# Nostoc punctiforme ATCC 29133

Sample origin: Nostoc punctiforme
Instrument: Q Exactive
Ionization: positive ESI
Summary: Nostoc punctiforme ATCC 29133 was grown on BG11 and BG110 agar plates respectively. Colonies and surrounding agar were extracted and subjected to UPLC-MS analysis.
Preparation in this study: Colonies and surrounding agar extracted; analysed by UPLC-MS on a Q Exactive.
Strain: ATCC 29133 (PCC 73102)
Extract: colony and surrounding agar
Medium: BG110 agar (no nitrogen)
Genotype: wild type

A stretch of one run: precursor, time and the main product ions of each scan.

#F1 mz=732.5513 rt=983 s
[mass=55.055;height=21 | mass=57.071;height=40 | mass=67.055;height=43 | mass=69.070;height=56 | mass=71.086;height=38 | mass=79.055;height=7 | mass=81.070;height=67 | mass=82.074;height=5 | mass=83.086;height=57 | mass=85.102;height=27 | mass=86.097;height=12 | mass=93.070;height=13 | mass=95.086;height=93 | mass=96.089;height=7 | mass=97.101;height=44 | mass=107.086;height=12 | mass=109.101;height=43 | mass=111.117;height=16 | mass=113.096;height=5 | mass=121.101;height=28 | mass=123.117;height=19 | mass=135.117;height=24 | mass=137.132;height=8 | mass=149.132;height=12 | mass=184.073;height=100 | mass=185.077;height=6 | mass=308.294;height=9 | mass=591.532;height=8]

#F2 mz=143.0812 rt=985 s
[mass=55.055;height=4 | mass=59.061;height=20 | mass=60.045;height=13 | mass=79.018;height=5 | mass=84.045;height=7 | mass=85.040;height=63 | mass=100.076;height=34 | mass=101.071;height=100 | mass=102.075;height=4 | mass=121.966;height=5 | mass=143.081;height=8]

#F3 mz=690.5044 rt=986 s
[mass=55.055;height=21 | mass=57.071;height=66 | mass=67.055;height=43 | mass=69.071;height=53 | mass=71.086;height=62 | mass=79.055;height=8 | mass=81.070;height=77 | mass=83.086;height=65 | mass=85.102;height=46 | mass=93.070;height=16 | mass=95.086;height=100 | mass=96.089;height=7 | mass=97.101;height=46 | mass=107.086;height=11 | mass=109.101;height=47 | mass=111.117;height=15 | mass=121.101;height=34 | mass=123.117;height=27 | mass=135.117;height=31 | mass=137.132;height=14 | mass=149.132;height=11 | mass=219.210;height=6 | mass=237.221;height=9 | mass=239.237;height=7 | mass=280.263;height=14 | mass=313.273;height=8 | mass=549.486;height=15 | mass=550.486;height=7]

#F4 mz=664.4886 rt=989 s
[mass=55.055;height=10 | mass=57.071;height=85 | mass=67.055;height=33 | mass=69.070;height=35 | mass=71.086;height=88 | mass=73.029;height=11 | mass=81.070;height=66 | mass=83.086;height=35 | mass=85.065;height=6 | mass=85.102;height=59 | mass=95.086;height=100 | mass=96.089;height=8 | mass=97.101;height=27 | mass=109.101;height=49 | mass=111.117;height=13 | mass=121.101;height=7 | mass=123.117;height=24 | mass=137.132;height=11 | mass=211.205;height=10 | mass=239.236;height=6 | mass=254.247;height=12 | mass=313.273;height=7 | mass=383.140;height=14 | mass=439.202;height=29 | mass=440.205;height=10 | mass=495.264;height=29 | mass=496.268;height=12 | mass=523.471;height=13]

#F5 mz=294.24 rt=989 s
[mass=99.081;height=5 | mass=179.143;height=4 | mass=193.122;height=65 | mass=194.125;height=6 | mass=221.117;height=100 | mass=222.120;height=9 | mass=239.127;height=31 | mass=253.140;height=14]

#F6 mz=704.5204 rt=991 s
[mass=55.055;height=20 | mass=57.071;height=62 | mass=67.055;height=44 | mass=69.070;height=52 | mass=71.086;height=58 | mass=79.055;height=11 | mass=81.070;height=71 | mass=83.086;height=55 | mass=85.102;height=39 | mass=93.070;height=17 | mass=95.086;height=100 | mass=97.101;height=37 | mass=107.086;height=11 | mass=109.101;height=49 | mass=111.117;height=10 | mass=121.101;height=26 | mass=123.117;height=21 | mass=135.117;height=23 | mass=137.132;height=7 | mass=149.132;height=11 | mass=151.149;height=7 | mass=184.073;height=26 | mass=239.237;height=8 | mass=282.278;height=5 | mass=294.278;height=15 | mass=313.272;height=8 | mass=563.500;height=15 | mass=564.506;height=6]

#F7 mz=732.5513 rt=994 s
[mass=55.055;height=21 | mass=57.071;height=46 | mass=67.055;height=43 | mass=69.070;height=61 | mass=71.086;height=42 | mass=79.055;height=8 | mass=81.070;height=72 | mass=83.086;height=63 | mass=85.102;height=30 | mass=86.097;height=10 | mass=93.070;height=17 | mass=95.086;height=99 | mass=96.089;height=8 | mass=97.101;height=49 | mass=107.086;height=14 | mass=109.101;height=52 | mass=110.104;height=6 | mass=111.117;height=14 | mass=121.101;height=28 | mass=123.117;height=15 | mass=125.000;height=6 | mass=135.117;height=24 | mass=137.132;height=8 | mass=149.132;height=11 | mass=184.073;height=100 | mass=185.077;height=6 | mass=308.294;height=9 | mass=591.533;height=8]

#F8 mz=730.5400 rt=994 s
[mass=151.148;height=6 | mass=163.148;height=5 | mass=184.073;height=41 | mass=233.225;height=5 | mass=247.241;height=7 | mass=265.252;height=18 | mass=294.278;height=8 | mass=308.294;height=6 | mass=325.273;height=6 | mass=339.288;height=8 | mass=589.518;height=100 | mass=590.521;height=48 | mass=591.533;height=38]

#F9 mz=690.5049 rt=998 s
[mass=55.055;height=18 | mass=57.071;height=71 | mass=67.055;height=44 | mass=69.070;height=59 | mass=71.086;height=68 | mass=79.055;height=9 | mass=81.070;height=78 | mass=83.086;height=71 | mass=85.102;height=48 | mass=93.070;height=16 | mass=95.086;height=100 | mass=96.089;height=7 | mass=97.101;height=47 | mass=107.086;height=14 | mass=109.101;height=51 | mass=111.117;height=21 | mass=121.101;height=35 | mass=123.117;height=31 | mass=135.117;height=30 | mass=137.132;height=15 | mass=149.132;height=13 | mass=219.211;height=9 | mass=237.220;height=9 | mass=239.236;height=7 | mass=280.263;height=17 | mass=311.258;height=8 | mass=313.271;height=9 | mass=549.486;height=18]

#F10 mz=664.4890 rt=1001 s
[mass=55.055;height=8 | mass=57.071;height=80 | mass=67.055;height=29 | mass=69.070;height=35 | mass=71.086;height=83 | mass=73.029;height=12 | mass=81.070;height=63 | mass=83.086;height=39 | mass=85.065;height=8 | mass=85.102;height=59 | mass=95.086;height=100 | mass=96.089;height=8 | mass=97.101;height=27 | mass=109.101;height=46 | mass=111.117;height=12 | mass=121.101;height=6 | mass=123.117;height=22 | mass=137.132;height=10 | mass=211.205;height=10 | mass=254.247;height=13 | mass=313.273;height=6 | mass=383.139;height=16 | mass=439.202;height=40 | mass=440.206;height=11 | mass=495.265;height=27 | mass=496.267;height=13 | mass=523.472;height=12 | mass=524.471;height=7]

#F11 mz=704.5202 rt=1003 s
[mass=55.055;height=18 | mass=57.071;height=61 | mass=67.055;height=44 | mass=69.070;height=53 | mass=71.086;height=59 | mass=79.055;height=8 | mass=81.070;height=72 | mass=83.086;height=61 | mass=85.102;height=40 | mass=93.070;height=17 | mass=95.086;height=100 | mass=96.089;height=6 | mass=97.101;height=38 | mass=107.086;height=14 | mass=109.101;height=49 | mass=111.117;height=11 | mass=121.101;height=27 | mass=123.117;height=17 | mass=135.117;height=27 | mass=137.132;height=9 | mass=149.132;height=12 | mass=151.148;height=6 | mass=184.073;height=25 | mass=239.236;height=6 | mass=294.278;height=14 | mass=313.273;height=10 | mass=563.501;height=15 | mass=564.506;height=6]

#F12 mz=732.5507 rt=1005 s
[mass=55.055;height=21 | mass=57.071;height=46 | mass=67.055;height=42 | mass=69.070;height=61 | mass=71.086;height=45 | mass=79.055;height=10 | mass=81.070;height=74 | mass=83.086;height=65 | mass=85.102;height=33 | mass=86.097;height=13 | mass=93.070;height=17 | mass=95.086;height=100 | mass=96.089;height=9 | mass=97.101;height=49 | mass=107.086;height=16 | mass=109.101;height=54 | mass=111.117;height=15 | mass=121.101;height=27 | mass=123.117;height=20 | mass=125.000;height=6 | mass=135.117;height=28 | mass=137.132;height=9 | mass=149.132;height=12 | mass=163.148;height=6 | mass=184.073;height=98 | mass=185.076;height=6 | mass=308.294;height=10 | mass=591.534;height=8]
